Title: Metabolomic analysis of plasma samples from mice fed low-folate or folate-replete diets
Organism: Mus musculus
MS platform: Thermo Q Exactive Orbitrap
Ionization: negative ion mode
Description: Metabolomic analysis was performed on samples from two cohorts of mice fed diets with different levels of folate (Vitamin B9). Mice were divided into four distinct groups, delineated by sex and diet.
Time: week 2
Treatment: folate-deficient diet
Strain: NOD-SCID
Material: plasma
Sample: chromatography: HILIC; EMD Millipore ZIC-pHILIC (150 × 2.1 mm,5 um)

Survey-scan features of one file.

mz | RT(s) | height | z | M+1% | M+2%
323.001 | 521 | 6.3e4 | - | - | -
449.030 | 521 | 6.1e4 | - | - | -
289.909 | 521 | 5.0e4 | - | - | -
168.990 | 521 | 4.9e4 | - | - | -
171.078 | 521 | 4.8e4 | - | - | -
79.957 | 521 | 3.5e4 | - | - | -
470.084 | 523 | 4.0e5 | - | - | -
290.089 | 523 | 2.2e5 | - | - | -
265.020 | 523 | 1.6e5 | - | - | -
986.804 | 523 | 1.5e5 | - | - | -
406.903 | 523 | 1.4e5 | - | - | -
793.540 | 523 | 1.2e5 | - | - | -
223.009 | 523 | 1.1e5 | - | - | -
236.078 | 523 | 9.8e4 | - | - | -
125.900 | 523 | 9.5e4 | - | - | -
370.988 | 523 | 6.2e4 | - | - | -
306.077 | 523 | 5.6e4 | - | - | -
659.132 | 523 | 5.6e4 | - | - | -
377.087 | 523 | 4.5e4 | - | - | -
189.089 | 524 | 2.2e5 | - | - | -
284.030 | 524 | 2.0e5 | - | - | -
794.552 | 524 | 1.9e5 | - | - | -
144.870 | 524 | 1.6e5 | - | - | -
326.066 | 524 | 9.6e4 | - | - | -
346.892 | 524 | 9.1e4 | - | - | -
990.464 | 524 | 8.9e4 | 3 | 146 | -
987.135 | 524 | 8.8e4 | - | - | -
148.864 | 524 | 6.8e4 | - | - | -
250.094 | 525 | 4.2e5 | - | - | -
403.083 | 525 | 3.5e5 | 1 | 18 | -
275.054 | 525 | 1.7e5 | - | - | -
157.051 | 525 | 1.4e5 | - | - | -
285.115 | 525 | 1.1e5 | - | - | -
108.902 | 525 | 1.0e5 | - | - | -
268.801 | 525 | 1.0e5 | - | - | -
810.561 | 525 | 1.0e5 | - | - | -
986.914 | 525 | 9.9e4 | - | - | -
995.240 | 525 | 9.5e4 | - | - | -
402.087 | 525 | 8.2e4 | - | - | -
277.051 | 525 | 7.1e4 | - | - | -
895.316 | 525 | 4.1e4 | - | - | -
117.020 | 526 | 4.2e5 | - | - | -
215.117 | 526 | 2.7e5 | - | - | -
506.060 | 526 | 2.7e5 | - | - | -
160.062 | 526 | 2.7e5 | - | - | -
986.692 | 526 | 1.4e5 | - | - | -
142.051 | 526 | 1.3e5 | - | - | -
187.098 | 526 | 1.2e5 | - | - | -
796.549 | 526 | 1.1e5 | - | - | -
152.884 | 526 | 9.5e4 | - | - | -
282.253 | 526 | 9.4e4 | - | - | -
990.911 | 526 | 9.0e4 | 3 | 111 | -
150.887 | 526 | 8.5e4 | - | - | -
102.020 | 526 | 7.5e4 | - | - | -
986.468 | 526 | 6.5e4 | - | - | -
792.537 | 527 | 2.3e5 | - | - | -
342.131 | 527 | 2.2e5 | - | - | -
105.019 | 527 | 2.0e5 | - | - | -
116.035 | 527 | 1.9e5 | - | - | -
233.044 | 527 | 1.9e5 | - | - | -
994.687 | 527 | 1.6e5 | - | - | -
216.945 | 527 | 1.1e5 | - | - | -
303.234 | 527 | 1.0e5 | - | - | -
483.024 | 527 | 8.5e4 | - | - | -
363.972 | 527 | 7.5e4 | - | - | -
217.119 | 527 | 6.8e4 | - | - | -
158.083 | 527 | 6.0e4 | - | - | -
100.041 | 527 | 4.9e4 | - | - | -
379.070 | 528 | 3.1e5 | - | - | -
425.065 | 528 | 2.4e5 | - | - | -
427.062 | 528 | 1.4e5 | - | - | -
405.080 | 528 | 1.4e5 | - | - | -
159.067 | 528 | 1.3e5 | - | - | -
810.378 | 528 | 1.3e5 | - | - | -
143.072 | 528 | 1.3e5 | - | - | -
171.067 | 528 | 1.1e5 | - | - | -
468.154 | 528 | 1.1e5 | - | - | -
136.892 | 528 | 1.1e5 | - | - | -
216.948 | 528 | 1.1e5 | - | - | -
176.826 | 528 | 1.0e5 | - | - | -
284.268 | 528 | 9.2e4 | - | - | -
82.954 | 528 | 8.6e4 | - | - | -
321.083 | 528 | 6.8e4 | - | - | -
112.988 | 528 | 6.1e4 | - | - | -
146.046 | 528 | 4.0e4 | - | - | -
260.981 | 530 | 3.4e5 | - | - | -
258.983 | 530 | 3.4e5 | - | - | -
174.829 | 530 | 2.1e5 | - | - | -
173.829 | 530 | 2.0e5 | - | - | -
88.004 | 530 | 1.6e5 | - | - | -
887.821 | 530 | 1.3e5 | - | - | -
202.073 | 530 | 1.3e5 | - | - | -
211.974 | 530 | 1.1e5 | - | - | -
137.025 | 530 | 1.1e5 | - | - | -
253.218 | 530 | 1.0e5 | - | - | -
217.114 | 530 | 9.3e4 | - | - | -
249.150 | 530 | 7.5e4 | - | - | -
127.020 | 530 | 6.7e4 | - | - | -
185.082 | 530 | 6.5e4 | - | - | -
127.077 | 530 | 5.9e4 | - | - | -
160.842 | 531 | 2.9e5 | - | - | -
162.840 | 531 | 2.3e5 | - | - | -
322.083 | 531 | 2.0e5 | - | - | -
138.860 | 531 | 1.9e5 | - | - | -
370.114 | 531 | 1.8e5 | - | - | -
111.009 | 531 | 1.6e5 | - | - | -
215.070 | 531 | 1.1e5 | - | - | -
305.104 | 531 | 1.0e5 | - | - | -
173.082 | 531 | 9.8e4 | - | - | -
352.029 | 531 | 8.0e4 | - | - | -
269.212 | 531 | 6.5e4 | - | - | -
306.101 | 532 | 4.6e5 | - | - | -
74.025 | 532 | 1.5e5 | - | - | -
347.076 | 532 | 1.3e5 | - | - | -
242.068 | 532 | 5.9e4 | - | - | -
195.811 | 533 | 3.5e5 | - | - | -
199.805 | 533 | 2.0e5 | - | - | -
350.032 | 533 | 1.0e5 | - | - | -
871.595 | 533 | 9.6e4 | - | - | -
164.836 | 533 | 8.7e4 | - | - | -
378.074 | 533 | 8.3e4 | - | - | -
212.021 | 534 | 1.7e5 | - | - | -
162.077 | 534 | 1.5e5 | - | - | -
136.052 | 534 | 1.0e5 | - | - | -
367.075 | 534 | 9.9e4 | - | - | -
176.010 | 534 | 8.5e4 | - | - | -
223.029 | 534 | 8.2e4 | - | - | -
481.101 | 534 | 7.5e4 | - | - | -
250.146 | 534 | 6.7e4 | - | - | -
280.237 | 534 | 6.1e4 | - | - | -
94.982 | 534 | 5.6e4 | - | - | -
78.959 | 535 | 8.0e4 | - | - | -
367.069 | 535 | 7.4e4 | - | - | -
366.920 | 535 | 6.9e4 | - | - | -
342.112 | 535 | 5.8e4 | - | - | -
72.009 | 535 | 5.6e4 | - | - | -
226.049 | 536 | 2.6e5 | - | - | -
125.900 | 536 | 2.5e5 | - | - | -
436.160 | 536 | 1.9e5 | - | - | -
155.060 | 536 | 1.7e5 | - | - | -
554.213 | 536 | 1.5e5 | - | - | -
411.166 | 536 | 1.5e5 | - | - | -
161.009 | 536 | 1.2e5 | - | - | -
118.080 | 536 | 8.4e4 | - | - | -
397.117 | 536 | 7.2e4 | - | - | -
346.127 | 536 | 6.9e4 | - | - | -
445.125 | 536 | 6.9e4 | - | - | -
162.070 | 538 | 3.7e5 | - | - | -
298.115 | 538 | 3.5e5 | - | - | -
334.127 | 538 | 2.9e5 | - | - | -
152.996 | 538 | 1.6e5 | - | - | -
343.138 | 538 | 1.4e5 | - | - | -
110.072 | 538 | 1.3e5 | - | - | -
420.177 | 538 | 9.2e4 | - | - | -
155.071 | 538 | 5.8e4 | - | - | -
192.989 | 538 | 5.7e4 | - | - | -
822.581 | 538 | 5.0e4 | - | - | -
117.056 | 538 | 4.4e4 | - | - | -
85.009 | 538 | 3.5e4 | - | - | -
177.041 | 539 | 3.4e5 | - | - | -
217.039 | 539 | 3.3e5 | - | - | -
137.036 | 539 | 1.8e5 | - | - | -
112.052 | 539 | 1.4e5 | - | - | -
152.044 | 539 | 1.0e5 | - | - | -
166.039 | 539 | 9.2e4 | - | - | -
633.178 | 539 | 8.8e4 | - | - | -
302.102 | 539 | 8.5e4 | - | - | -
221.033 | 539 | 7.9e4 | - | - | -
91.778 | 539 | 7.3e4 | - | - | -
417.071 | 539 | 6.7e4 | - | - | -
479.089 | 539 | 6.1e4 | - | - | -
85.009 | 539 | 6.1e4 | - | - | -
203.057 | 539 | 4.0e4 | - | - | -
188.021 | 540 | 3.6e5 | - | - | -
283.114 | 540 | 3.5e5 | - | - | -
316.117 | 540 | 2.0e5 | - | - | -
807.203 | 540 | 1.9e5 | - | - | -
341.151 | 540 | 1.4e5 | - | - | -
190.018 | 540 | 1.3e5 | - | - | -
299.025 | 540 | 1.3e5 | - | - | -
563.166 | 540 | 1.1e5 | - | - | -
288.121 | 540 | 7.0e4 | - | - | -
145.999 | 540 | 7.0e4 | - | - | -
843.565 | 540 | 6.2e4 | - | - | -
341.073 | 540 | 6.1e4 | - | - | -
316.126 | 540 | 5.8e4 | - | - | -
872.605 | 540 | 4.9e4 | - | - | -
196.073 | 540 | 4.6e4 | - | - | -
439.150 | 541 | 3.2e5 | 1 | 32 | -
399.096 | 541 | 1.3e5 | - | - | -
212.066 | 541 | 1.2e5 | - | - | -
807.108 | 541 | 1.2e5 | - | - | -
571.151 | 541 | 1.1e5 | - | - | -
152.036 | 541 | 7.9e4 | - | - | -
248.974 | 541 | 6.7e4 | - | - | -
866.561 | 541 | 5.8e4 | - | - | -
204.056 | 541 | 4.7e4 | - | - | -
316.152 | 541 | 3.9e4 | - | - | -
213.187 | 541 | 3.8e4 | - | - | -
92.048 | 542 | 4.0e5 | - | - | -
